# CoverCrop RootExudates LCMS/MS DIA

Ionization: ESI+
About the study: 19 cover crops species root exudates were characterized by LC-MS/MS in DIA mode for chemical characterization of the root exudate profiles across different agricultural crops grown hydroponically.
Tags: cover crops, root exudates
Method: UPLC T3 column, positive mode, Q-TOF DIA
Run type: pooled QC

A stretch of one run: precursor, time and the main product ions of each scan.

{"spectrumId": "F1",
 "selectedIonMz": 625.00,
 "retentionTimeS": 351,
 "mass": [229.048, 435.127, 246.243, 207.066, 149.024, 84.960, 279.095, 436.131, 201.047, 244.207, 171.006, 513.137, 112.113, 230.051, 575.892, 576.392, 228.232, 240.177, 114.092, 97.969, 349.200, 265.106],
 "i": [999, 860, 389, 382, 341, 230, 162, 161, 159, 132, 123, 111, 97, 96, 93, 65, 55, 54, 53, 51, 51, 51]}

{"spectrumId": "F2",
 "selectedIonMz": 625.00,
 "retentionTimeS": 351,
 "mass": [229.048, 435.126, 207.065, 246.243, 149.024, 84.960, 436.129, 279.094, 201.047, 171.006, 244.206, 230.051, 112.113, 575.891, 513.136, 285.185, 576.395, 240.176, 97.969, 363.142, 265.107, 281.115],
 "i": [999, 868, 394, 361, 326, 243, 161, 158, 141, 135, 126, 102, 102, 88, 74, 70, 67, 66, 62, 54, 53, 51]}

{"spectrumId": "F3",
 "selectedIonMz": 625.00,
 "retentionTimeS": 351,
 "mass": [229.048, 435.127, 207.065, 149.024, 246.244, 84.960, 285.186, 201.047, 279.094, 436.130, 171.005, 230.052, 244.206, 363.143, 112.112, 575.892, 412.286, 240.176, 265.109, 97.970, 353.173, 221.075],
 "i": [999, 778, 359, 347, 317, 277, 205, 195, 192, 148, 122, 95, 95, 94, 86, 85, 81, 74, 67, 65, 63, 59]}

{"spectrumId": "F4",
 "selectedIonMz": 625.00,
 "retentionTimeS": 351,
 "mass": [229.048, 435.127, 285.185, 207.066, 149.024, 84.960, 246.243, 279.094, 201.048, 353.173, 363.143, 412.285, 436.131, 313.180, 171.005, 575.892, 221.076, 244.206, 230.051, 286.189, 265.108, 112.113],
 "i": [999, 799, 489, 384, 363, 340, 264, 251, 221, 188, 163, 149, 142, 127, 106, 106, 89, 84, 84, 82, 82, 80]}

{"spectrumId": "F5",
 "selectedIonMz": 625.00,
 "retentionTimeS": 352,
 "mass": [285.186, 229.048, 435.126, 84.960, 149.024, 207.066, 353.173, 363.142, 279.094, 412.285, 313.180, 201.047, 246.243, 286.189, 575.893, 436.130, 299.111, 265.108, 97.969, 240.176, 349.200, 221.076],
 "i": [999, 891, 727, 456, 423, 393, 389, 289, 284, 283, 278, 263, 208, 178, 162, 126, 122, 109, 105, 101, 99, 96]}

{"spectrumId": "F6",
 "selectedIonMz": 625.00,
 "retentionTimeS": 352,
 "mass": [285.185, 229.048, 353.174, 435.127, 84.960, 149.024, 313.180, 363.141, 207.066, 279.093, 201.047, 412.285, 286.189, 575.894, 246.243, 265.107, 299.111, 97.970, 252.175, 354.177, 576.393, 221.076],
 "i": [999, 441, 384, 356, 353, 296, 272, 252, 244, 243, 238, 229, 172, 126, 103, 102, 88, 87, 85, 79, 78, 77]}

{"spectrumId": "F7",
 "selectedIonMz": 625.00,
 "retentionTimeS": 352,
 "mass": [285.185, 353.173, 84.960, 363.142, 313.180, 149.024, 279.093, 201.047, 229.048, 207.066, 412.284, 435.127, 286.188, 265.109, 575.892, 97.970, 354.178, 576.393, 349.199, 301.076, 91.054, 479.154],
 "i": [999, 381, 321, 284, 265, 252, 238, 230, 229, 197, 188, 179, 175, 117, 86, 85, 81, 77, 70, 69, 68, 65]}

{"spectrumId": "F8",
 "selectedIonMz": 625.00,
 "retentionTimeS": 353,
 "mass": [84.960, 285.186, 363.142, 353.174, 149.024, 313.180, 279.095, 201.047, 412.285, 97.969, 207.067, 286.188, 229.049, 265.109, 91.054, 77.039, 58.065, 575.892, 114.092, 479.158, 519.279, 81.071],
 "i": [999, 833, 336, 335, 280, 244, 234, 214, 176, 157, 156, 125, 123, 104, 100, 88, 86, 85, 82, 81, 78, 75]}

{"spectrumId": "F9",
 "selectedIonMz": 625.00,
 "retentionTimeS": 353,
 "mass": [285.185, 363.142, 84.960, 149.024, 353.173, 201.047, 279.094, 313.181, 207.065, 265.108, 240.175, 412.285, 575.891, 229.048, 349.200, 97.969, 286.190, 301.076, 507.313, 114.092, 519.280, 479.155],
 "i": [999, 706, 696, 508, 484, 440, 430, 295, 237, 203, 199, 191, 162, 160, 160, 156, 155, 139, 135, 132, 131, 126]}

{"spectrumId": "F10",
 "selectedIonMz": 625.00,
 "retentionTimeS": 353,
 "mass": [363.142, 84.960, 285.186, 149.024, 279.095, 201.047, 207.066, 353.173, 240.175, 265.107, 313.178, 97.970, 575.892, 349.198, 301.077, 519.276, 91.054, 114.091, 347.184, 412.284, 403.103, 576.397],
 "i": [999, 932, 786, 680, 679, 567, 367, 310, 277, 229, 228, 204, 204, 201, 195, 180, 177, 172, 167, 158, 156, 153]}

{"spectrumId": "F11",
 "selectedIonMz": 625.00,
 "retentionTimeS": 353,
 "mass": [363.142, 84.960, 149.024, 279.094, 201.047, 285.187, 207.066, 240.175, 265.107, 97.969, 575.894, 301.076, 349.198, 91.054, 114.092, 353.172, 252.174, 507.314, 321.167, 364.147, 519.280, 140.068],
 "i": [999, 952, 645, 610, 539, 409, 390, 322, 210, 203, 199, 190, 187, 175, 167, 162, 161, 156, 156, 154, 147, 145]}

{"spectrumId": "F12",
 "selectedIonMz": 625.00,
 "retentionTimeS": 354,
 "mass": [84.960, 363.143, 279.094, 201.047, 149.024, 207.066, 240.175, 97.969, 265.109, 301.077, 349.199, 464.259, 114.092, 575.894, 351.213, 91.054, 507.317, 105.071, 285.183, 252.175, 244.206, 321.170],
 "i": [999, 846, 694, 661, 548, 378, 340, 250, 220, 213, 203, 202, 188, 188, 185, 174, 170, 157, 148, 145, 142, 141]}

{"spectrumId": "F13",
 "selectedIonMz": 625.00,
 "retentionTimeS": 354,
 "mass": [84.960, 279.094, 201.047, 363.143, 149.023, 207.066, 464.259, 240.175, 97.970, 265.111, 301.076, 349.198, 105.071, 114.092, 479.153, 575.891, 351.214, 252.177, 347.185, 91.053, 140.068, 507.315],
 "i": [999, 632, 628, 513, 435, 304, 287, 277, 257, 214, 199, 198, 195, 184, 170, 164, 161, 159, 155, 144, 142, 139]}

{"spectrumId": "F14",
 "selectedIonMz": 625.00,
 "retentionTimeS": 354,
 "mass": [84.960, 279.094, 201.047, 149.024, 464.259, 207.067, 363.142, 240.174, 349.199, 91.055, 97.969, 351.214, 265.108, 575.894, 105.070, 347.183, 301.076, 114.092, 403.099, 321.168, 100.077, 252.175],
 "i": [999, 643, 629, 424, 380, 373, 361, 255, 249, 222, 222, 210, 204, 192, 191, 186, 183, 174, 169, 160, 159, 157]}

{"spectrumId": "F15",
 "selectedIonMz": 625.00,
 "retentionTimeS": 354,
 "mass": [84.960, 279.094, 201.047, 207.067, 464.258, 149.023, 349.200, 363.143, 240.175, 91.055, 97.969, 265.107, 301.075, 403.102, 114.092, 105.071, 575.892, 351.215, 563.305, 464.760, 347.184, 507.316],
 "i": [999, 705, 673, 418, 398, 397, 265, 250, 247, 241, 232, 209, 203, 201, 200, 198, 194, 188, 181, 170, 167, 166]}

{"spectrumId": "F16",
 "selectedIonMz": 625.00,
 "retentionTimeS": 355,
 "mass": [84.960, 279.095, 201.048, 149.024, 77.039, 97.969, 464.261, 207.067, 91.055, 58.065, 79.054, 403.102, 105.071, 100.075, 96.962, 98.963, 114.092, 349.201, 301.077, 265.110, 347.184, 81.070],
 "i": [999, 253, 228, 166, 158, 152, 144, 141, 117, 114, 107, 94, 86, 86, 85, 84, 84, 80, 79, 79, 76, 71]}

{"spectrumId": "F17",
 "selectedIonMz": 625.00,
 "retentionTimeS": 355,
 "mass": [84.960, 201.047, 279.094, 149.024, 207.066, 464.258, 403.100, 349.199, 301.075, 97.969, 363.143, 114.092, 229.048, 105.071, 265.106, 240.176, 91.054, 307.193, 252.176, 347.182, 507.314, 115.056],
 "i": [999, 724, 716, 526, 400, 367, 298, 264, 262, 251, 242, 231, 230, 207, 200, 189, 188, 181, 180, 177, 155, 152]}

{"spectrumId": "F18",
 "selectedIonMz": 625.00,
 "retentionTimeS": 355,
 "mass": [84.960, 279.094, 201.047, 149.023, 207.066, 403.101, 557.166, 363.142, 229.048, 464.260, 347.185, 97.969, 240.176, 349.197, 623.203, 105.071, 301.076, 114.093, 91.055, 265.109, 575.892, 461.141],
 "i": [999, 660, 577, 548, 370, 311, 264, 262, 238, 232, 215, 206, 198, 196, 189, 185, 184, 183, 177, 177, 166, 151]}

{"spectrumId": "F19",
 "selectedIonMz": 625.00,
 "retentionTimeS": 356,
 "mass": [84.960, 279.094, 201.047, 149.024, 557.163, 207.066, 363.143, 403.100, 97.969, 349.200, 347.181, 623.202, 114.091, 301.076, 240.175, 229.047, 265.106, 225.106, 105.070, 461.141, 575.892, 244.207],
 "i": [999, 660, 610, 603, 525, 390, 330, 306, 270, 223, 219, 209, 208, 207, 207, 183, 179, 168, 161, 155, 154, 153]}

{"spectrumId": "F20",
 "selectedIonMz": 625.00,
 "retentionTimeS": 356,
 "mass": [84.960, 557.163, 279.094, 201.047, 149.024, 207.066, 363.142, 97.969, 403.100, 349.198, 347.183, 623.198, 91.054, 301.076, 229.047, 240.174, 114.092, 265.109, 558.166, 105.070, 244.207, 252.174],
 "i": [999, 753, 707, 605, 515, 351, 319, 274, 274, 224, 222, 212, 206, 202, 201, 195, 192, 175, 175, 167, 162, 161]}

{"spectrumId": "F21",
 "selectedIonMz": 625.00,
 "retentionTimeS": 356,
 "mass": [84.960, 557.163, 279.093, 201.047, 149.024, 363.143, 207.066, 97.969, 558.166, 349.199, 347.184, 403.101, 91.055, 114.092, 317.183, 240.175, 227.107, 351.214, 229.050, 623.199, 244.207, 225.106],
 "i": [999, 963, 657, 593, 458, 414, 334, 275, 252, 216, 205, 205, 187, 186, 182, 174, 172, 170, 169, 168, 163, 160]}

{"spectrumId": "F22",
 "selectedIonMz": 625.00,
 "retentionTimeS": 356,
 "mass": [557.164, 84.960, 201.047, 279.094, 363.142, 149.024, 558.167, 207.066, 351.217, 317.183, 97.969, 347.183, 349.200, 265.109, 575.892, 91.055, 240.176, 211.112, 244.206, 227.107, 252.177, 479.154],
 "i": [999, 635, 421, 409, 269, 265, 234, 176, 155, 145, 140, 131, 125, 121, 110, 107, 106, 101, 99, 98, 96, 94]}

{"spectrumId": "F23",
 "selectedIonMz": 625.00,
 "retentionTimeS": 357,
 "mass": [557.163, 84.960, 279.094, 201.047, 558.166, 363.143, 149.024, 207.067, 97.969, 349.197, 351.215, 347.183, 91.055, 317.184, 301.076, 240.177, 244.206, 321.168, 252.175, 140.068, 105.071, 114.091],
 "i": [999, 505, 359, 299, 228, 220, 197, 152, 120, 114, 111, 101, 94, 92, 90, 90, 82, 79, 76, 75, 73, 73]}

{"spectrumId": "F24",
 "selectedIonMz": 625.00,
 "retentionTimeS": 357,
 "mass": [557.163, 84.960, 279.095, 201.047, 558.166, 363.143, 149.024, 97.969, 207.067, 349.198, 317.183, 114.092, 240.175, 301.076, 91.055, 351.215, 252.176, 100.077, 211.112, 265.109, 256.206, 347.183],
 "i": [999, 430, 317, 277, 236, 173, 156, 104, 104, 102, 92, 85, 77, 76, 75, 73, 71, 71, 69, 65, 65, 64]}

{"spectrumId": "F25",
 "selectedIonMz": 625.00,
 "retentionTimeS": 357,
 "mass": [557.163, 84.960, 279.095, 201.047, 558.168, 149.024, 363.143, 207.068, 349.198, 97.969, 91.055, 114.092, 240.176, 254.191, 301.076, 347.183, 211.112, 576.392, 244.206, 403.100, 351.214, 389.250],
 "i": [999, 374, 288, 262, 232, 159, 135, 106, 96, 85, 83, 82, 74, 68, 65, 63, 63, 60, 60, 58, 57, 56]}

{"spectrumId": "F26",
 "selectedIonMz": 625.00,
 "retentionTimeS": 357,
 "mass": [557.163, 84.960, 279.095, 201.047, 558.165, 149.024, 363.142, 349.199, 207.066, 301.076, 254.190, 389.252, 97.969, 91.055, 114.092, 403.101, 347.183, 252.175, 351.215, 244.207, 211.112, 256.205],
 "i": [999, 522, 422, 361, 243, 217, 184, 137, 137, 131, 120, 117, 116, 105, 100, 99, 96, 94, 92, 92, 91, 90]}

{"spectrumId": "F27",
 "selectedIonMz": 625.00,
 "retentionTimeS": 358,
 "mass": [557.164, 84.960, 279.094, 201.047, 149.024, 558.168, 207.066, 254.191, 363.143, 349.199, 389.251, 97.969, 351.215, 114.092, 91.054, 301.075, 240.177, 403.101, 330.206, 347.183, 244.206, 256.206],
 "i": [999, 687, 476, 444, 281, 246, 206, 192, 184, 178, 178, 168, 162, 149, 146, 143, 143, 136, 135, 119, 117, 111]}

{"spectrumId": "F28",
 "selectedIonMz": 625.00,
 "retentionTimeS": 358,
 "mass": [84.960, 557.163, 279.094, 201.047, 149.024, 207.065, 254.191, 351.214, 97.969, 389.251, 403.101, 349.198, 184.133, 244.208, 91.055, 363.140, 301.075, 240.176, 558.167, 211.113, 513.141, 114.092],
 "i": [999, 760, 709, 601, 404, 313, 285, 263, 241, 233, 230, 203, 196, 195, 192, 189, 180, 176, 171, 170, 169, 169]}

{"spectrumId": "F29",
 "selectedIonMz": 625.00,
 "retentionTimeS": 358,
 "mass": [84.960, 279.094, 201.047, 557.164, 149.024, 351.214, 207.066, 389.254, 254.191, 403.101, 184.134, 513.138, 301.076, 349.199, 97.969, 244.207, 211.111, 91.055, 229.048, 114.093, 240.175, 140.069],
 "i": [999, 662, 565, 390, 381, 316, 307, 301, 263, 262, 256, 232, 226, 225, 207, 197, 187, 181, 178, 170, 163, 147]}

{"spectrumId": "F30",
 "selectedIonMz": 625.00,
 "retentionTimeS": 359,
 "mass": [84.960, 279.094, 201.047, 351.215, 149.024, 207.065, 366.225, 184.134, 389.251, 513.139, 486.272, 403.101, 97.969, 254.191, 91.055, 211.112, 240.176, 114.092, 349.198, 557.164, 301.075, 337.178],
 "i": [999, 687, 609, 364, 338, 311, 300, 289, 272, 258, 237, 230, 227, 221, 212, 208, 205, 201, 195, 186, 180, 172]}

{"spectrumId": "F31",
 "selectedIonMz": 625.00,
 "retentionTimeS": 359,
 "mass": [84.960, 279.094, 201.048, 351.214, 366.225, 389.253, 486.273, 207.066, 149.024, 349.200, 97.970, 91.055, 211.112, 184.133, 513.137, 367.181, 403.100, 252.177, 114.091, 301.076, 240.176, 256.206],
 "i": [999, 654, 625, 539, 414, 399, 338, 328, 306, 252, 251, 228, 223, 219, 219, 212, 201, 188, 177, 176, 171, 160]}

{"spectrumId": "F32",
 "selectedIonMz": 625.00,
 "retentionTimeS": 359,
 "mass": [351.214, 84.960, 279.094, 201.047, 366.224, 389.251, 367.180, 486.270, 149.025, 211.112, 349.197, 91.054, 207.066, 252.176, 184.134, 301.075, 97.968, 337.177, 373.196, 114.092, 486.774, 352.221],
 "i": [999, 972, 807, 714, 518, 489, 387, 340, 339, 270, 268, 264, 244, 230, 219, 213, 211, 203, 191, 187, 187, 184]}

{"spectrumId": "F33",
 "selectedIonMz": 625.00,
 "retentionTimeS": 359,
 "mass": [351.214, 84.960, 279.094, 201.047, 367.181, 389.251, 366.225, 486.272, 373.197, 91.054, 352.217, 211.112, 207.067, 149.023, 349.198, 105.070, 252.175, 576.383, 114.092, 97.969, 337.180, 301.075],
 "i": [999, 583, 460, 425, 418, 379, 295, 253, 241, 193, 190, 170, 164, 158, 143, 140, 135, 131, 129, 124, 120, 106]}

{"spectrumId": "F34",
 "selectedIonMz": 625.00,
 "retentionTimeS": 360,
 "mass": [351.214, 84.960, 367.181, 389.251, 279.094, 201.047, 373.196, 352.217, 366.224, 486.272, 91.054, 211.112, 252.177, 149.023, 349.199, 105.070, 97.970, 207.066, 576.386, 301.077, 119.086, 212.200],
 "i": [999, 420, 403, 380, 307, 284, 235, 183, 164, 155, 136, 129, 125, 125, 118, 112, 109, 106, 94, 93, 89, 85]}

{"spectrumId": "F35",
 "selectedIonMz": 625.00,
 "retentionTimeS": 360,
 "mass": [351.214, 84.960, 367.181, 389.251, 279.094, 201.047, 373.196, 149.024, 352.218, 91.055, 211.112, 207.067, 366.225, 105.071, 576.385, 252.175, 119.086, 486.272, 212.202, 349.199, 251.095, 337.177],
 "i": [999, 430, 407, 375, 338, 313, 215, 172, 170, 148, 136, 133, 130, 129, 116, 115, 110, 106, 102, 99, 92, 91]}

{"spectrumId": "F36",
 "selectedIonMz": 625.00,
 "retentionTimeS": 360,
 "mass": [351.214, 84.960, 389.251, 279.094, 367.181, 201.046, 149.024, 373.197, 207.066, 352.218, 211.114, 91.055, 252.176, 576.385, 493.168, 97.969, 212.202, 105.070, 265.108, 349.197, 563.304, 390.256],
 "i": [999, 522, 515, 421, 414, 357, 291, 223, 190, 183, 170, 164, 157, 148, 144, 141, 121, 117, 117, 111, 106, 106]}

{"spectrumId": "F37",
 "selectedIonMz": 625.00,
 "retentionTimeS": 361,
 "mass": [351.214, 389.251, 84.960, 279.093, 149.023, 493.168, 201.047, 367.180, 207.066, 211.112, 576.384, 265.108, 91.055, 563.305, 252.175, 349.198, 407.169, 337.177, 373.196, 97.969, 114.092, 352.216],
 "i": [999, 851, 708, 540, 506, 503, 483, 361, 345, 244, 224, 221, 215, 212, 200, 191, 190, 174, 172, 163, 163, 163]}

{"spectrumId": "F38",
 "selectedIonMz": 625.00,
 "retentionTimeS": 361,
 "mass": [389.250, 493.168, 84.960, 149.024, 351.213, 201.047, 279.094, 207.066, 265.108, 211.112, 407.168, 576.384, 367.181, 563.303, 97.969, 494.171, 390.256, 349.199, 252.175, 291.156, 337.179, 310.181],
 "i": [999, 863, 830, 662, 562, 531, 530, 377, 347, 259, 244, 222, 208, 201, 192, 185, 182, 180, 175, 175, 171, 159]}

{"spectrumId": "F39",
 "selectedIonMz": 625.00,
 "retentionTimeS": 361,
 "mass": [493.169, 389.251, 84.960, 149.024, 279.094, 201.047, 207.066, 265.108, 351.213, 310.179, 494.173, 211.112, 337.180, 291.158, 407.168, 576.386, 563.304, 97.969, 252.176, 349.199, 91.056, 390.253],
 "i": [999, 792, 574, 498, 390, 356, 308, 272, 225, 207, 205, 164, 154, 151, 144, 144, 141, 135, 116, 116, 112, 107]}

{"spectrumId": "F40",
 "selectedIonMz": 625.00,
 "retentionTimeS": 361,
 "mass": [493.168, 389.251, 84.960, 149.023, 279.093, 201.046, 265.108, 207.066, 310.180, 494.172, 291.157, 576.386, 211.113, 407.168, 390.254, 337.177, 97.969, 351.213, 301.076, 349.200, 269.099, 563.304],
 "i": [999, 639, 374, 359, 301, 264, 259, 253, 206, 200, 124, 123, 122, 117, 103, 99, 96, 95, 94, 90, 82, 77]}

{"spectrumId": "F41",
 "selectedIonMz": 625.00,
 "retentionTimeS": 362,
 "mass": [493.169, 389.252, 84.960, 149.024, 265.108, 494.173, 279.094, 310.181, 201.047, 207.066, 211.113, 291.157, 576.385, 269.101, 390.254, 407.169, 337.180, 97.969, 229.068, 349.199, 601.190, 229.049],
 "i": [999, 523, 292, 281, 237, 217, 211, 205, 186, 185, 107, 102, 87, 85, 84, 82, 82, 68, 65, 63, 63, 59]}

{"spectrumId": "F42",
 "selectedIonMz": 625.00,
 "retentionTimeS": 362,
 "mass": [493.168, 389.251, 84.960, 149.024, 494.173, 265.107, 310.181, 279.094, 201.047, 601.190, 207.065, 211.111, 291.157, 390.255, 229.069, 269.100, 407.170, 576.385, 337.177, 266.174, 349.198, 97.969],
 "i": [999, 446, 251, 251, 228, 216, 200, 178, 164, 164, 153, 97, 80, 79, 74, 70, 67, 63, 62, 60, 55, 55]}

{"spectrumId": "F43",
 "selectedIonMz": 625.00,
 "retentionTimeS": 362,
 "mass": [493.169, 389.251, 601.190, 84.960, 265.108, 494.171, 149.024, 279.095, 310.181, 207.066, 201.047, 266.173, 269.100, 602.194, 211.112, 337.179, 390.254, 229.071, 97.969, 291.158, 576.384, 349.200],
 "i": [999, 382, 337, 212, 207, 194, 185, 167, 142, 133, 132, 99, 90, 86, 81, 76, 61, 61, 56, 54, 52, 51]}

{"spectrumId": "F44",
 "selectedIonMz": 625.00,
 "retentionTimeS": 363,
 "mass": [493.168, 601.189, 389.251, 494.172, 84.960, 265.108, 149.024, 602.194, 266.174, 201.047, 279.094, 207.066, 310.181, 269.099, 211.111, 390.255, 282.139, 337.178, 576.385, 349.198, 91.055, 291.158],
 "i": [999, 518, 380, 206, 201, 197, 153, 141, 135, 134, 124, 118, 105, 79, 73, 65, 64, 64, 56, 50, 49, 49]}

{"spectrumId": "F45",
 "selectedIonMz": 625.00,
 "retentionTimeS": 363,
 "mass": [493.168, 601.190, 389.251, 602.193, 265.108, 494.171, 84.960, 149.024, 266.174, 201.047, 279.094, 207.066, 269.100, 211.111, 282.139, 310.181, 390.254, 229.068, 97.970, 338.211, 91.055, 337.177],
 "i": [999, 749, 399, 217, 214, 213, 206, 148, 135, 119, 116, 113, 86, 83, 79, 64, 62, 56, 54, 54, 53, 53]}

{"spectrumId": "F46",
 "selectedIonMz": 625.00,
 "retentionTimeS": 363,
 "mass": [601.189, 493.168, 389.251, 602.192, 494.172, 84.960, 265.108, 149.024, 279.094, 266.172, 201.047, 207.065, 269.101, 211.112, 337.180, 390.256, 603.197, 282.138, 91.054, 171.067, 229.069, 97.970],
 "i": [999, 997, 384, 284, 211, 188, 178, 150, 130, 119, 119, 116, 89, 88, 80, 67, 59, 54, 50, 50, 49, 48]}

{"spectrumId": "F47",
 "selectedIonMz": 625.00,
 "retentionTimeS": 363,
 "mass": [601.189, 493.168, 389.251, 602.193, 494.172, 84.960, 265.107, 149.023, 279.095, 201.046, 207.066, 266.174, 211.112, 269.100, 603.196, 337.180, 390.254, 229.067, 508.283, 349.199, 338.211, 91.054],
 "i": [999, 736, 300, 292, 161, 139, 127, 117, 97, 92, 83, 65, 63, 62, 60, 53, 46, 44, 36, 35, 34, 34]}

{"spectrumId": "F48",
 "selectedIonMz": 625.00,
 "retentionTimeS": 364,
 "mass": [601.189, 493.169, 602.193, 389.251, 494.171, 265.108, 84.960, 149.024, 279.094, 207.066, 201.047, 603.196, 211.112, 269.100, 390.257, 337.178, 229.067, 171.067, 266.174, 508.284, 383.184, 617.162],
 "i": [999, 609, 291, 242, 133, 110, 102, 91, 70, 69, 67, 67, 54, 52, 42, 40, 32, 32, 32, 31, 28, 28]}

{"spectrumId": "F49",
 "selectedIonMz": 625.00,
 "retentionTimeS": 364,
 "mass": [601.189, 493.168, 602.193, 389.251, 494.172, 84.960, 265.107, 149.024, 201.046, 207.066, 279.094, 603.195, 211.113, 269.100, 337.178, 390.255, 508.283, 229.068, 222.128, 427.266, 254.191, 171.067],
 "i": [999, 655, 305, 218, 127, 108, 104, 101, 75, 74, 72, 63, 60, 53, 48, 42, 37, 35, 34, 34, 31, 30]}

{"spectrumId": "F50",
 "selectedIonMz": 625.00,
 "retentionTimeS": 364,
 "mass": [601.189, 493.168, 602.193, 389.251, 494.171, 84.960, 149.024, 265.107, 279.094, 207.065, 201.047, 211.112, 337.179, 427.267, 603.195, 269.099, 254.192, 222.128, 229.068, 340.228, 171.065, 508.284],
 "i": [999, 741, 294, 241, 158, 134, 109, 106, 97, 97, 91, 78, 74, 65, 63, 55, 49, 45, 45, 44, 41, 39]}

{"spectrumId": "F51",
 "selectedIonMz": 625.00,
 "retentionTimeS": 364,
 "mass": [601.189, 493.168, 389.251, 602.193, 494.172, 84.960, 265.108, 149.024, 207.066, 279.095, 201.047, 211.112, 427.267, 337.178, 340.228, 269.100, 222.128, 254.191, 229.068, 603.196, 97.970, 390.255],
 "i": [999, 996, 339, 275, 232, 206, 159, 146, 142, 133, 127, 116, 106, 102, 97, 82, 70, 68, 62, 60, 51, 49]}

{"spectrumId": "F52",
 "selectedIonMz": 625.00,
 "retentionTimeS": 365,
 "mass": [493.169, 601.190, 389.251, 494.172, 84.960, 602.193, 265.108, 337.179, 207.065, 211.112, 201.047, 279.094, 149.024, 340.228, 427.268, 269.100, 222.128, 254.192, 390.255, 229.069, 349.198, 412.286],
 "i": [999, 602, 322, 226, 217, 157, 154, 149, 148, 143, 140, 138, 131, 117, 116, 88, 82, 60, 58, 55, 47, 47]}

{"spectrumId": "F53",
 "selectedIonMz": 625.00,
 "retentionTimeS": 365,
 "mass": [493.168, 601.189, 389.251, 84.960, 494.171, 201.047, 337.179, 279.093, 211.112, 265.108, 207.065, 340.228, 149.024, 222.129, 602.193, 269.100, 427.266, 412.285, 114.093, 349.198, 97.970, 301.076],
 "i": [999, 317, 299, 252, 191, 179, 178, 173, 165, 142, 138, 115, 109, 99, 83, 81, 79, 69, 57, 56, 53, 52]}

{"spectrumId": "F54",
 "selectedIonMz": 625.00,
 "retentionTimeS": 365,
 "mass": [493.169, 389.251, 84.960, 337.178, 279.095, 494.173, 211.112, 201.047, 601.190, 207.066, 222.129, 265.107, 149.024, 412.285, 340.228, 269.100, 427.266, 114.092, 351.216, 97.969, 229.069, 390.258],
 "i": [999, 314, 290, 245, 224, 201, 198, 196, 180, 157, 151, 148, 120, 114, 109, 94, 68, 66, 65, 63, 57, 57]}

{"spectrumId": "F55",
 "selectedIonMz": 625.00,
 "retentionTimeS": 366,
 "mass": [493.169, 389.251, 84.960, 337.178, 211.112, 494.172, 279.094, 201.047, 222.129, 412.285, 207.066, 265.108, 149.023, 269.101, 114.092, 351.214, 601.189, 229.068, 340.225, 91.055, 349.197, 338.183],
 "i": [999, 348, 328, 326, 239, 219, 210, 209, 187, 178, 169, 156, 135, 100, 79, 78, 76, 72, 71, 62, 62, 61]}

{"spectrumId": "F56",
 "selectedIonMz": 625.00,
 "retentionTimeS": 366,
 "mass": [493.169, 84.960, 337.178, 211.112, 389.251, 279.095, 201.046, 222.128, 412.285, 494.173, 207.065, 149.024, 265.108, 114.092, 269.101, 351.214, 97.969, 349.197, 229.070, 338.181, 91.055, 301.076],
 "i": [999, 430, 414, 349, 326, 279, 269, 247, 231, 202, 177, 137, 136, 120, 102, 87, 83, 78, 78, 77, 70, 70]}

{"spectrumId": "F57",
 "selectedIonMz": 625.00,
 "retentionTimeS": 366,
 "mass": [493.169, 337.177, 84.960, 211.112, 279.094, 389.251, 201.047, 222.129, 412.286, 207.066, 494.173, 149.023, 265.108, 114.091, 97.970, 301.077, 441.209, 338.183, 351.214, 269.099, 349.198, 91.055],
 "i": [999, 531, 474, 393, 323, 312, 298, 258, 252, 212, 208, 157, 143, 123, 113, 105, 102, 97, 95, 90, 90, 78]}

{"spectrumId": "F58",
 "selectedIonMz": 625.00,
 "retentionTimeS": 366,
 "mass": [493.168, 337.178, 84.960, 211.112, 279.094, 201.047, 222.129, 389.251, 207.065, 494.172, 149.024, 412.285, 441.210, 114.092, 265.108, 97.970, 349.199, 301.075, 91.054, 338.182, 229.067, 256.207],
 "i": [999, 546, 525, 448, 401, 361, 276, 260, 213, 192, 187, 184, 160, 150, 147, 136, 119, 110, 104, 94, 90, 90]}

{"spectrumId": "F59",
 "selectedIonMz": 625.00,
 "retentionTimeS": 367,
 "mass": [493.168, 84.960, 337.178, 211.112, 279.094, 201.047, 207.067, 389.250, 222.129, 494.173, 149.025, 441.210, 265.107, 412.284, 114.092, 97.969, 349.199, 91.054, 301.077, 240.175, 351.216, 256.207],
 "i": [999, 666, 562, 436, 423, 423, 248, 246, 230, 213, 207, 205, 173, 171, 168, 148, 146, 132, 129, 113, 112, 101]}

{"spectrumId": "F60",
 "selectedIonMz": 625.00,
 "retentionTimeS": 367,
 "mass": [493.168, 84.960, 279.094, 201.047, 337.177, 211.112, 207.066, 389.251, 114.093, 149.024, 441.211, 222.128, 97.969, 619.442, 494.172, 91.054, 265.107, 301.075, 349.198, 100.075, 252.175, 351.214],
 "i": [999, 908, 615, 595, 521, 521, 315, 261, 254, 243, 215, 208, 202, 201, 188, 175, 169, 166, 157, 145, 140, 133]}
